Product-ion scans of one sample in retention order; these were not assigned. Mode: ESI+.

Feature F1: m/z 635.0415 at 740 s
(130.8366,0.098)
(158.9638,1.000)
(191.0762,0.116)
(226.9518,0.801)
(227.9567,0.126)
(232.0906,0.094)
(259.1279,0.112)
(265.9593,0.100)
(269.9850,0.100)
(283.2538,0.100)
(292.9702,0.116)
(294.9385,0.285)
(294.9830,0.119)
(311.2821,0.107)
(331.2240,0.096)
(338.3448,0.114)
(360.2524,0.096)
(362.9260,0.774)
(418.3531,0.112)
(429.8918,0.098)
(430.9142,0.557)
(431.9147,0.142)
(432.9030,0.128)
(434.9602,0.098)
(471.9323,0.105)
(498.9048,0.276)
(529.4070,0.107)
(565.3253,0.096)
(567.3044,0.098)
(569.3187,0.151)
(586.5974,0.112)
(595.4882,0.105)
(615.3987,0.105)
(631.5011,0.098)
(633.4078,0.203)
(633.4580,0.132)

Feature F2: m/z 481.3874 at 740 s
(82.9202,0.483)
(129.9777,0.393)
(143.9994,0.450)
(158.9731,0.596)
(226.9542,1.000)
(230.2453,0.461)
(232.1300,0.483)
(243.9510,0.472)
(254.2792,0.506)
(256.2693,0.438)
(273.0899,0.472)
(282.2972,0.427)
(289.1311,0.438)
(393.2058,0.404)
(413.2654,0.562)
(414.2669,0.382)
(415.2294,0.404)
(428.3214,0.472)
(430.2177,0.416)
(441.3019,0.539)
(442.3054,0.719)
(447.2247,0.573)
(478.2800,0.360)
(478.5448,0.438)
(479.2494,0.550)
(479.2872,0.416)
(479.3569,0.393)
(479.7795,0.483)

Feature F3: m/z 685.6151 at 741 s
(158.9649,0.092)
(207.0348,0.075)
(226.9516,0.162)
(341.0198,0.081)
(430.0898,0.095)
(614.3358,0.076)
(664.5055,0.069)
(665.4722,0.071)
(666.4457,0.093)
(681.5593,0.138)
(682.5682,0.204)
(683.2619,0.088)
(683.4326,1.000)
(683.5643,0.099)

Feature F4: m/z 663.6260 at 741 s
(151.1021,0.142)
(158.9646,0.307)
(226.9477,0.294)
(254.2760,0.152)
(302.1096,0.136)
(309.2863,0.158)
(355.2847,0.167)
(362.9297,0.139)
(364.1755,0.152)
(383.2716,0.158)
(387.2668,0.146)
(405.9526,0.136)
(427.7287,0.164)
(439.1975,0.972)
(440.2035,0.415)
(441.2129,0.149)
(444.2213,0.164)
(460.9129,0.180)
(494.4862,0.142)
(495.2661,1.000)
(496.2687,0.455)
(497.2776,0.198)
(534.5975,0.176)
(551.3299,0.334)
(552.3387,0.204)
(553.3448,0.161)
(583.8972,0.146)
(594.4060,0.136)
(597.6314,0.167)
(607.3924,0.638)
(608.4077,0.477)
(638.3384,0.139)
(644.6376,0.155)
(653.5441,0.158)
(654.9030,0.142)
(661.6056,0.282)

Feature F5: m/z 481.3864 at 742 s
(117.0075,0.240)
(226.9593,0.327)
(229.1236,0.340)
(243.2398,0.340)
(256.2699,0.273)
(289.1886,0.333)
(337.8437,0.233)
(396.2457,0.280)
(436.2061,0.320)
(439.3909,0.240)
(441.3046,1.000)
(442.3571,0.293)
(443.3117,0.233)
(464.5142,0.233)
(479.2295,0.360)
(479.4136,0.293)

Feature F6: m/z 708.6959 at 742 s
(383.1426,0.062)
(384.1478,0.028)
(439.2037,0.319)
(440.2047,0.100)
(441.2045,0.025)
(495.1272,0.021)
(495.2659,1.000)
(496.2707,0.420)
(497.2725,0.103)
(551.3286,0.556)
(552.3322,0.202)
(553.3289,0.030)
(607.3928,0.273)
(608.4000,0.092)
(609.4020,0.037)
(663.4536,0.896)
(664.4567,0.451)
(665.4565,0.146)
(666.4744,0.022)

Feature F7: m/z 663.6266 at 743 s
(153.0550,0.092)
(158.9621,0.087)
(161.1344,0.099)
(184.8891,0.090)
(226.9525,0.410)
(235.1283,0.085)
(271.1006,0.085)
(307.0938,0.119)
(311.2906,0.128)
(312.3095,0.087)
(317.2374,0.094)
(325.0711,0.087)
(328.0822,0.099)
(338.2858,0.083)
(362.9202,0.168)
(383.1393,0.257)
(384.1418,0.248)
(385.1509,0.083)
(430.9075,0.186)
(433.3635,0.085)
(439.1995,0.637)
(440.2048,0.212)
(465.2213,0.083)
(495.2668,1.000)
(496.2685,0.512)
(551.3247,0.519)
(566.9578,0.087)
(607.3922,0.432)
(608.3930,0.188)
(629.8850,0.085)
(634.8936,0.098)
(643.5762,0.085)
(649.3586,0.101)
(660.5522,0.172)
(661.3617,0.127)
(661.5156,0.121)

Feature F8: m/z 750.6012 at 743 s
(158.9596,0.035)
(158.9771,0.034)
(226.9481,0.047)
(404.1981,0.040)
(419.2432,0.099)
(419.7415,0.035)
(431.9233,0.037)
(477.1501,0.040)
(495.2672,0.037)
(551.3196,0.047)
(568.5745,0.037)
(587.0690,0.035)
(614.3366,0.037)
(631.4387,0.050)
(637.5032,0.055)
(653.3097,0.047)
(654.3051,0.040)
(655.3247,0.047)
(663.4579,0.063)
(664.4746,0.035)
(679.5847,0.037)
(685.4341,0.367)
(686.4326,0.241)
(687.4505,0.052)
(693.3518,0.042)
(696.3226,0.091)
(696.3646,0.043)
(709.3819,1.000)
(710.3798,0.668)
(711.3793,0.888)
(712.3821,0.427)
(713.3879,0.057)
(746.8345,0.068)
(747.5884,0.045)
(747.8499,0.042)
(748.8387,0.050)

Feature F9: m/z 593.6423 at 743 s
(122.1000,0.306)
(133.0832,0.228)
(139.0710,0.311)
(171.0596,0.417)
(186.1112,0.300)
(213.1076,0.211)
(226.9466,0.228)
(227.0738,0.317)
(240.9980,0.311)
(252.8827,0.278)
(282.3269,0.222)
(291.2151,0.233)
(294.9416,0.233)
(315.1914,0.911)
(316.1999,0.233)
(336.9112,0.211)
(367.2227,0.222)
(393.2092,0.245)
(401.1357,0.256)
(436.4049,0.283)
(460.9354,0.472)
(494.5518,0.272)
(507.5566,0.306)
(511.3064,0.261)
(524.2913,0.250)
(525.2886,1.000)
(526.3434,0.256)
(547.2880,0.294)
(556.8364,0.217)
(556.8881,0.283)
(563.3440,0.272)
(581.3797,0.211)
(590.5162,0.228)
(591.3336,0.222)
(591.4136,0.456)
(591.5852,0.211)

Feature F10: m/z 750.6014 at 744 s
(226.9466,0.031)
(387.2070,0.022)
(495.2654,0.026)
(631.4092,0.026)
(663.4600,0.023)
(664.4406,0.030)
(679.5711,0.025)
(683.4338,0.045)
(685.4337,0.253)
(686.4404,0.097)
(693.3539,0.062)
(694.3419,0.028)
(695.3461,0.028)
(696.3560,0.023)
(709.3796,1.000)
(709.5172,0.031)
(710.3801,0.507)
(711.2017,0.034)
(711.2448,0.021)
(711.3798,0.599)
(711.9957,0.026)
(712.3822,0.194)
(713.3878,0.083)
(746.8354,0.028)
(747.8417,0.020)
(748.5802,0.029)

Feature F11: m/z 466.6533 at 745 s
(129.9891,0.336)
(149.0205,0.292)
(158.9596,0.475)
(199.1465,0.336)
(226.9487,0.416)
(234.7564,0.270)
(242.2476,0.329)
(242.2841,0.292)
(243.1189,0.336)
(265.9595,0.730)
(338.1615,0.263)
(385.2034,0.248)
(389.2267,0.314)
(419.3137,0.343)
(420.2146,0.292)
(426.4494,0.416)
(430.9014,0.292)
(463.2970,0.833)
(463.7749,0.372)
(464.2067,0.372)
(464.2769,1.000)
(464.7667,0.504)

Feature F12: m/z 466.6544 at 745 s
(158.9645,0.312)
(190.8995,0.290)
(226.9417,0.399)
(227.9500,0.420)
(231.0818,0.312)
(239.1604,0.406)
(242.2442,0.246)
(242.2780,0.225)
(243.2982,0.283)
(245.0580,0.341)
(265.9635,0.609)
(294.9360,0.283)
(297.1014,0.326)
(333.9492,0.369)
(362.9358,0.312)
(383.1578,0.268)
(396.9977,0.312)
(401.1075,0.297)
(427.2793,0.304)
(430.9435,0.326)
(435.2389,0.239)
(463.2975,0.290)
(463.7706,1.000)
(464.2885,0.348)
(464.5130,0.188)

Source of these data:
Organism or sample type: Cyanobacteria
Acquired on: maXis
Preparation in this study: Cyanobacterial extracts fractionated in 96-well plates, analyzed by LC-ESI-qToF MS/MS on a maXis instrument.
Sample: method: LC-ESI-qToF MS/MS, maXis
Dataset: Cyanobacteria
